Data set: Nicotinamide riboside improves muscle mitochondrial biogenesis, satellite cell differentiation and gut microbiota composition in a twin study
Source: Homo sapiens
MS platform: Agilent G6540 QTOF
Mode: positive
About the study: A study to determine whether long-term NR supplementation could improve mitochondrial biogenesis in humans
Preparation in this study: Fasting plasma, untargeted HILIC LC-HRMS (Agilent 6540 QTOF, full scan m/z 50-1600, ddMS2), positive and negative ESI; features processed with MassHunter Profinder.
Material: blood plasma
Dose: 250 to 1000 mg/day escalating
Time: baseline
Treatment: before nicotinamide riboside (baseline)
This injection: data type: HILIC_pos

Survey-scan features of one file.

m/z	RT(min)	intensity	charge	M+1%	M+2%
171.077	6.74	1.2e3	-	-	-
433.155	6.74	1.1e3	-	-	-
607.053	6.74	9.1e2	-	-	-
617.022	6.74	7.3e2	-	-	-
586.075	6.74	6.8e2	-	-	-
509.057	6.74	6.1e2	-	-	-
707.492	6.74	5.5e2	-	-	-
322.282	6.74	4.7e2	-	-	-
941.056	6.74	4.5e2	-	-	-
262.139	6.75	1.1e3	-	-	-
595.046	6.75	1.1e3	-	-	-
261.045	6.75	7.1e2	-	-	-
123.054	6.75	4.8e2	-	-	-
963.020	6.75	4.6e2	-	-	-
145.074	6.75	4.5e2	-	-	-
123.085	6.76	1.1e3	-	-	-
137.071	6.76	4.7e2	-	-	-
157.170	6.77	5.7e2	-	-	-
159.075	6.77	4.2e2	-	-	-
203.102	6.78	1.3e3	-	-	-
384.348	6.78	9.5e2	-	-	-
419.999	6.78	6.7e2	-	-	-
344.010	6.78	5.2e2	-	-	-
423.999	6.78	4.7e2	-	-	-
125.985	6.79	4.9e2	-	-	-
420.996	6.79	4.4e2	-	-	-
336.319	6.80	5.6e2	-	-	-
428.338	6.80	5.1e2	-	-	-
325.201	6.80	5.0e2	-	-	-
523.855	6.80	4.3e2	-	-	-
167.013	6.81	4.1e2	-	-	-
273.254	6.81	4.1e2	-	-	-
341.903	6.82	4.7e2	-	-	-
328.106	6.82	4.1e2	-	-	-
203.064	6.83	5.8e2	-	-	-
340.352	6.83	4.3e2	-	-	-
358.092	6.83	4.2e2	-	-	-
122.054	6.84	9.6e2	-	-	-
125.071	6.84	4.9e2	-	-	-
156.113	6.84	4.4e2	-	-	-
223.988	6.85	7.8e2	-	-	-
172.955	6.85	5.2e2	-	-	-
382.926	6.85	4.5e2	-	-	-
453.399	6.85	4.3e2	-	-	-
398.977	6.85	4.1e2	-	-	-
226.179	6.86	5.5e2	-	-	-
199.129	6.86	4.9e2	-	-	-
165.113	6.86	4.3e2	-	-	-
309.130	6.87	1.3e3	-	-	-
182.962	6.87	4.5e2	-	-	-
389.971	6.87	4.2e2	-	-	-
103.050	6.88	5.4e2	-	-	-
708.508	6.88	5.3e2	-	-	-
179.129	6.89	7.2e2	-	-	-
357.248	6.90	5.6e2	-	-	-
169.094	6.90	4.4e2	-	-	-
109.075	6.91	8.4e2	-	-	-
205.082	6.91	5.8e2	-	-	-
222.112	6.92	7.3e2	-	-	-
468.964	6.92	5.5e2	-	-	-
316.320	6.92	5.4e2	-	-	-
134.045	6.93	2.7e3	-	-	-
266.223	6.93	6.6e2	-	-	-
185.130	6.93	4.4e2	-	-	-
409.370	6.93	4.2e2	-	-	-
312.363	6.94	4.5e2	-	-	-
239.147	6.95	4.6e2	-	-	-
171.149	6.95	4.2e2	-	-	-
502.087	6.96	1.0e3	-	-	-
259.025	6.96	5.4e2	-	-	-
437.346	6.96	4.2e2	-	-	-
227.114	6.97	1.7e3	-	-	-
524.067	6.97	7.0e2	-	-	-
501.081	6.97	4.4e2	-	-	-
679.505	6.97	4.1e2	-	-	-
178.059	6.98	3.5e3	-	-	-
200.041	6.98	1.3e3	-	-	-
365.065	6.98	1.0e3	-	-	-
373.067	6.98	5.6e2	-	-	-
112.038	6.98	5.0e2	-	-	-
375.064	6.98	4.7e2	-	-	-
534.042	6.98	4.2e2	-	-	-
245.975	6.99	4.9e2	-	-	-
272.232	6.99	4.1e2	-	-	-
130.086	7.00	1.4e3	-	-	-
483.408	7.00	5.8e2	-	-	-
111.055	7.00	5.4e2	-	-	-
707.489	7.00	5.1e2	-	-	-
507.138	7.00	4.9e2	-	-	-
256.001	7.00	4.9e2	-	-	-
367.991	7.00	4.1e2	-	-	-
383.397	7.01	1.3e3	-	-	-
152.118	7.01	5.7e2	-	-	-
708.504	7.02	6.6e2	-	-	-
428.382	7.02	5.2e2	-	-	-
282.277	7.02	4.6e2	-	-	-
147.055	7.02	4.3e2	-	-	-
615.486	7.02	4.2e2	-	-	-
168.122	7.04	5.0e2	-	-	-
384.403	7.04	4.1e2	-	-	-
